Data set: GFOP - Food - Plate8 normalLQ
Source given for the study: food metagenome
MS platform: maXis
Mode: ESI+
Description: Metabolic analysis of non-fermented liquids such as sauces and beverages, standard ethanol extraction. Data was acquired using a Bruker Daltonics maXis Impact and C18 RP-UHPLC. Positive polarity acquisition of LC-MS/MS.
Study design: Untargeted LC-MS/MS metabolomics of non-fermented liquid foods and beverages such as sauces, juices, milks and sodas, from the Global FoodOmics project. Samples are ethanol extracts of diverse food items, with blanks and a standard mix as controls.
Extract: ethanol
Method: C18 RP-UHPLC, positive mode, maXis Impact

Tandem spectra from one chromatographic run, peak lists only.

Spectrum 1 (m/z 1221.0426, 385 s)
Peak,peak_mz,int
1,230.247,960
2,231.251,138
3,459.489,999
4,460.492,294
5,461.495,43

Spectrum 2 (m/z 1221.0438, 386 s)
Peak,peak_mz,int
1,230.248,999
2,231.251,145
3,459.489,913
4,460.492,273
5,461.496,41

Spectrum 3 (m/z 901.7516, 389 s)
Peak,peak_mz,int
1,230.247,999
2,231.250,136
3,459.489,251
4,460.492,84

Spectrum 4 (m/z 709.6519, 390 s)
Peak,peak_mz,int
1,212.237,456
2,213.241,72
3,214.252,107
4,230.247,999
5,231.250,174

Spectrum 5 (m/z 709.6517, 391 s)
Peak,peak_mz,int
1,212.237,394
2,213.240,69
3,214.252,114
4,230.248,999
5,231.251,153

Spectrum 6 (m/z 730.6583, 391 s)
Peak,peak_mz,int
1,230.248,999
2,231.251,559
3,232.254,143
4,459.489,77
5,460.492,80
6,461.495,63

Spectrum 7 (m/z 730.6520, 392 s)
Peak,peak_mz,int
1,230.248,999
2,231.251,557
3,232.254,139
4,459.489,76
5,460.492,79
6,461.495,62

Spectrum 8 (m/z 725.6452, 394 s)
Peak,peak_mz,int
1,230.248,999
2,231.251,332
3,459.489,284
4,460.492,95

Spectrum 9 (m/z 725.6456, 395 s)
Peak,peak_mz,int
1,230.248,999
2,231.251,328
3,459.489,284
4,460.492,96

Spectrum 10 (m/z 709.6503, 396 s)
Peak,peak_mz,int
1,212.238,434
2,213.239,62
3,214.253,114
4,230.248,999
5,231.251,160

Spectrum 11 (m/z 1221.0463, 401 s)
Peak,peak_mz,int
1,230.248,999
2,231.251,145
3,459.489,942
4,460.492,273

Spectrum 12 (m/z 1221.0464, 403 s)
Peak,peak_mz,int
1,230.248,999
2,231.251,147
3,459.489,968
4,460.493,282
5,461.496,42

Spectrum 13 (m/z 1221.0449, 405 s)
Peak,peak_mz,int
1,230.248,999
2,231.251,145
3,459.489,942
4,460.493,276

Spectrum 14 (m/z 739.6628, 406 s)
Peak,peak_mz,int
1,230.248,999
2,231.251,162
3,459.489,151
4,460.492,54

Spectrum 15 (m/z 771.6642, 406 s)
Peak,peak_mz,int
1,230.248,999
2,231.251,156
3,459.489,171
4,460.492,57

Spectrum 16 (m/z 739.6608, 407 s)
Peak,peak_mz,int
1,230.247,999
2,231.251,161
3,459.489,117

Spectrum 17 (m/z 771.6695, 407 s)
Peak,peak_mz,int
1,230.248,999
2,231.251,148
3,459.488,112

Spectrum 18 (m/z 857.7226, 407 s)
Peak,peak_mz,int
1,230.247,999
2,231.251,150
3,459.488,208
4,460.493,64

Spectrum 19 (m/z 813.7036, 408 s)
Peak,peak_mz,int
1,230.248,999
2,231.251,157
3,459.487,129
4,460.492,41

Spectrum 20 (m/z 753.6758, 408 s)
Peak,peak_mz,int
1,230.247,999
2,231.250,257
3,459.488,259
4,460.492,84

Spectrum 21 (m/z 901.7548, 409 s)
Peak,peak_mz,int
1,230.247,999
2,231.250,152
3,459.489,262
4,460.492,84

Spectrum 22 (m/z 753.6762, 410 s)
Peak,peak_mz,int
1,230.248,999
2,231.251,260
3,459.489,283
4,460.492,94

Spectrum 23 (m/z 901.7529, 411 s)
Peak,peak_mz,int
1,230.247,999
2,231.251,144
3,459.488,232
4,460.492,74

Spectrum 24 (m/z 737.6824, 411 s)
Peak,peak_mz,int
1,212.237,270
2,213.240,42
3,214.252,69
4,230.247,999
5,231.251,169

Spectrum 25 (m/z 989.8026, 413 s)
Peak,peak_mz,int
1,230.248,999
2,231.251,150
3,459.490,416
4,460.492,130

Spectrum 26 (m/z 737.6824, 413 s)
Peak,peak_mz,int
1,212.237,355
2,213.241,50
3,214.253,98
4,230.248,999
5,231.251,156

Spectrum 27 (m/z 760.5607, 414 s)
Peak,peak_mz,int
1,230.248,999
2,231.251,517
3,232.254,164
4,460.493,42
5,461.495,42

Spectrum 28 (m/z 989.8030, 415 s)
Peak,peak_mz,int
1,230.248,999
2,231.251,150
3,459.489,337
4,460.492,96

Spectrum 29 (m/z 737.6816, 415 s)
Peak,peak_mz,int
1,212.237,353
2,213.241,49
3,214.252,92
4,230.248,999
5,231.251,155

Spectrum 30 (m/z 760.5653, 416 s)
Peak,peak_mz,int
1,230.248,999
2,231.251,838
3,232.254,315
4,233.257,66
5,460.493,89
6,461.495,86

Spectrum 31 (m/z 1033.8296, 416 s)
Peak,peak_mz,int
1,230.247,999
2,231.251,148
3,459.489,391
4,460.492,132

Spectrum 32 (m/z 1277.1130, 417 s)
Peak,peak_mz,int
1,230.247,865
2,231.251,132
3,459.489,999
4,460.492,292
5,461.495,45

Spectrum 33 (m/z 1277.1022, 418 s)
Peak,peak_mz,int
1,230.247,986
2,231.251,148
3,459.488,999
4,460.492,298
5,461.495,46

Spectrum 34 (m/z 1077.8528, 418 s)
Peak,peak_mz,int
1,230.247,999
2,231.251,147
3,459.489,432
4,460.493,136

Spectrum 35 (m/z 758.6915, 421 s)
Peak,peak_mz,int
1,230.248,999
2,231.251,544
3,232.254,127
4,459.489,87
5,460.492,100
6,461.496,68

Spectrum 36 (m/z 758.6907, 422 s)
Peak,peak_mz,int
1,230.247,999
2,231.251,543
3,232.254,122
4,459.489,84
5,460.492,91
6,461.495,65

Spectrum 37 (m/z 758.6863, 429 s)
Peak,peak_mz,int
1,230.248,999
2,231.251,553
3,232.254,129
4,459.490,84
5,460.493,95
6,461.495,62

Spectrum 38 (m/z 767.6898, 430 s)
Peak,peak_mz,int
1,230.247,355
2,231.250,54
3,244.264,999
4,245.267,162
5,473.503,135

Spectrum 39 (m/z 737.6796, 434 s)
Peak,peak_mz,int
1,212.237,320
2,213.240,46
3,214.253,103
4,230.247,999
5,231.251,177

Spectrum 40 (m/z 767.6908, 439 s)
Peak,peak_mz,int
1,230.248,743
2,231.251,117
3,244.263,999
4,245.267,173
5,473.504,253
6,474.508,84

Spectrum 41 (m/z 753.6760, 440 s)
Peak,peak_mz,int
1,230.248,999
2,231.251,171
3,459.489,147
4,460.492,48

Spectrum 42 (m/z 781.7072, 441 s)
Peak,peak_mz,int
1,230.248,919
2,231.251,143
3,258.279,999
4,259.282,182
5,487.520,272
6,488.523,93

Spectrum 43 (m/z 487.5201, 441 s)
Peak,peak_mz,int
1,230.248,894
2,231.251,144
3,258.279,999
4,259.282,180

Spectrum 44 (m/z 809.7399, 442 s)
Peak,peak_mz,int
1,258.279,999
2,259.282,363
3,515.552,321
4,516.556,136

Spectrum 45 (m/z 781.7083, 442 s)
Peak,peak_mz,int
1,230.248,852
2,231.251,139
3,258.279,999
4,259.282,178
5,487.520,242
6,488.524,84

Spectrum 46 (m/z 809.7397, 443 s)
Peak,peak_mz,int
1,258.279,999
2,259.282,363
3,515.552,329
4,516.555,140

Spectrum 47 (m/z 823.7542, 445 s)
Peak,peak_mz,int
1,258.279,999
2,259.282,184
3,515.551,173
4,516.555,64

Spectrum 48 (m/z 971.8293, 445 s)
Peak,peak_mz,int
1,258.279,999
2,259.282,170
3,515.551,249
4,516.555,87

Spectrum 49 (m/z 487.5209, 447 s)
Peak,peak_mz,int
1,230.249,384
2,231.253,58
3,258.279,999
4,259.283,194

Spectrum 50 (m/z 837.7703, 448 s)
Peak,peak_mz,int
1,258.279,999
2,259.282,207
3,515.552,231
4,516.555,84

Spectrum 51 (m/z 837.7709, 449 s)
Peak,peak_mz,int
1,258.279,999
2,259.282,279
3,515.552,286
4,516.555,106

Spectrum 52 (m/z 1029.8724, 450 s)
Peak,peak_mz,int
1,258.279,999
2,259.282,171
3,515.552,357
4,516.556,128

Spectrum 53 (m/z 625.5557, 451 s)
Peak,peak_mz,int
1,258.279,999
2,259.282,160
3,540.008,44
4,622.030,305
5,623.031,107

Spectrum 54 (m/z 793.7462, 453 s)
Peak,peak_mz,int
1,212.237,262
2,213.241,41
3,214.252,88
4,258.279,999
5,259.282,171

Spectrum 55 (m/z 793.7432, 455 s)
Peak,peak_mz,int
1,212.237,256
2,214.252,82
3,258.279,999
4,259.282,175

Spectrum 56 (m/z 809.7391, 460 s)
Peak,peak_mz,int
1,230.247,372
2,231.251,59
3,258.279,999
4,259.282,166
5,487.520,116
6,515.551,65

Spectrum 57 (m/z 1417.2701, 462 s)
Peak,peak_mz,int
1,258.279,879
2,259.282,149
3,515.551,999
4,516.555,332
5,517.557,59

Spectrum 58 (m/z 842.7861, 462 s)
Peak,peak_mz,int
1,258.279,999
2,259.282,580
3,260.285,113
4,515.551,91
5,516.555,127
6,517.558,71

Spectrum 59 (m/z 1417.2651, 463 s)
Peak,peak_mz,int
1,258.279,975
2,259.282,164
3,515.551,999
4,516.555,334
5,517.557,57

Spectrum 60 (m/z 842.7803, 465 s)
Peak,peak_mz,int
1,258.279,999
2,259.282,569
3,260.285,111
4,515.552,92
5,516.555,127
6,517.558,73

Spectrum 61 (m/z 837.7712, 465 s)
Peak,peak_mz,int
1,258.279,999
2,259.282,380
3,515.552,361
4,516.555,156

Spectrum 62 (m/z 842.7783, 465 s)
Peak,peak_mz,int
1,258.279,999
2,259.282,573
3,260.285,111
4,515.552,93
5,516.555,128
6,517.558,71

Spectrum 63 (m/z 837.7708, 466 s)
Peak,peak_mz,int
1,258.279,999
2,259.282,382
3,515.552,360
4,516.555,155

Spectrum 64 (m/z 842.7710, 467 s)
Peak,peak_mz,int
1,258.279,999
2,259.282,592
3,260.285,115
4,515.552,89
5,516.555,125
6,517.558,67

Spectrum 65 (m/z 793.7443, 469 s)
Peak,peak_mz,int
1,212.237,214
2,214.253,79
3,258.279,999
4,259.283,179

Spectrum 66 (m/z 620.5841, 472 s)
Peak,peak_mz,int
1,258.279,999
2,259.283,170

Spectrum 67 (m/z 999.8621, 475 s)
Peak,peak_mz,int
1,258.279,999
2,259.282,171
3,515.551,353
4,516.555,123

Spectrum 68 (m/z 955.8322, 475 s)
Peak,peak_mz,int
1,258.279,999
2,259.282,169
3,515.551,283
4,516.554,96

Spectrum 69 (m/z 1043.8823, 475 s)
Peak,peak_mz,int
1,258.279,999
2,259.282,178
3,515.551,339
4,516.555,117

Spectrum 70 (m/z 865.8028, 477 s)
Peak,peak_mz,int
1,258.279,999
2,259.282,177
3,286.310,184
4,515.551,145
5,516.555,51
6,543.583,50

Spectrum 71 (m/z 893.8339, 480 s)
Peak,peak_mz,int
1,258.279,590
2,259.282,112
3,286.310,999
4,287.314,203
5,543.583,248
6,544.586,100
7,571.615,52

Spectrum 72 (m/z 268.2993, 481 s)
Peak,peak_mz,int
1,228.269,105
2,229.274,22
3,268.301,999

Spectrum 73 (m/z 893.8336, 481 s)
Peak,peak_mz,int
1,258.279,532
2,259.282,84
3,286.310,999
4,287.314,197
5,543.582,215
6,544.587,85
7,571.615,49

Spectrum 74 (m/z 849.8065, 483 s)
Peak,peak_mz,int
1,212.237,225
2,214.253,67
3,286.310,999
4,287.314,193

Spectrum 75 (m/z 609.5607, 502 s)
Peak,peak_mz,int
1,200.238,100
2,212.237,214
3,213.240,43
4,214.253,999
5,215.256,171

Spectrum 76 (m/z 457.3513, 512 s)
Peak,peak_mz,int
1,200.237,59
2,212.238,126
3,224.238,35
4,230.209,34
5,230.247,184
6,231.256,42
7,242.250,193
8,243.250,37
9,258.277,34
10,366.408,56
11,396.419,191
12,397.422,68
13,455.334,119
14,457.349,999

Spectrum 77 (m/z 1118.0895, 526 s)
Peak,peak_mz,int
1,384.420,999
2,385.424,253
3,767.833,147
4,768.838,78

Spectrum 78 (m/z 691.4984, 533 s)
Peak,peak_mz,int
1,184.073,83
2,200.236,119
3,214.260,31
4,228.270,44
5,229.274,24
6,230.250,43
7,258.285,22
8,339.154,23
9,384.420,388
10,385.422,64
11,395.220,39
12,396.225,22
13,691.498,999

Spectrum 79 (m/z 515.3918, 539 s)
Peak,peak_mz,int
1,200.237,74
2,201.243,14
3,214.252,10
4,230.249,42
5,231.247,14
6,258.279,245
7,259.280,41
8,286.311,32
9,287.310,10
10,515.392,999

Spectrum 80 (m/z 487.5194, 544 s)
Peak,peak_mz,int
1,230.247,996
2,231.251,181
3,258.279,999
4,259.282,215
5,270.278,41
6,424.453,44
7,485.379,54

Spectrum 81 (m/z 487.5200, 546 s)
Peak,peak_mz,int
1,212.236,49
2,230.248,995
3,231.252,196
4,258.279,999
5,259.282,222
6,485.380,98

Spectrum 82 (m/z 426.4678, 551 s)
Peak,peak_mz,int
1,156.173,138
2,184.205,145
3,212.236,56
4,254.284,105
5,282.315,597
6,283.319,124
7,286.310,50
8,310.347,497
9,311.351,139
10,366.372,257
11,367.376,54
12,408.455,111
13,424.450,62
14,426.468,999

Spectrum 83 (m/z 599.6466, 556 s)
Peak,peak_mz,int
1,230.247,837
2,231.250,121
3,370.405,999
4,371.407,310
5,372.413,46

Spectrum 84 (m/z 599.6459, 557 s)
Peak,peak_mz,int
1,230.247,903
2,231.251,127
3,370.404,999
4,371.407,284

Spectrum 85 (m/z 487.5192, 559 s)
Peak,peak_mz,int
1,230.247,837
2,231.251,156
3,258.279,865
4,259.282,156
5,485.381,999

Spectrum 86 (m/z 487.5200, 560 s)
Peak,peak_mz,int
1,200.240,45
2,230.247,906
3,231.250,172
4,258.279,999
5,259.281,169
6,485.382,279

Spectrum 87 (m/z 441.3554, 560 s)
Peak,peak_mz,int
1,198.224,12
2,212.238,23
3,214.221,11
4,230.248,11
5,240.264,9
6,380.388,13
7,438.503,143
8,439.505,61
9,441.355,999

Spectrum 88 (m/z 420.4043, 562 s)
Peak,peak_mz,int
1,228.232,999
2,254.208,150
3,256.263,984

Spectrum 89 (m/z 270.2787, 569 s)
Peak,peak_mz,int
1,70.065,43
2,84.080,107
3,98.097,48
4,212.239,62
5,228.271,62
6,252.263,133
7,270.280,999

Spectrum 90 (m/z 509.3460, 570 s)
Peak,peak_mz,int
1,200.237,403
2,230.247,194
3,240.263,62
4,242.285,98
5,258.280,179
6,507.378,47
7,509.344,999

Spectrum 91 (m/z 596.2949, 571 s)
Peak,peak_mz,int
1,200.237,20
2,230.247,53
3,311.127,5
4,345.282,9
5,370.404,57
6,371.407,9
7,412.453,5
8,441.217,8
9,497.280,45
10,498.281,16
11,596.293,999
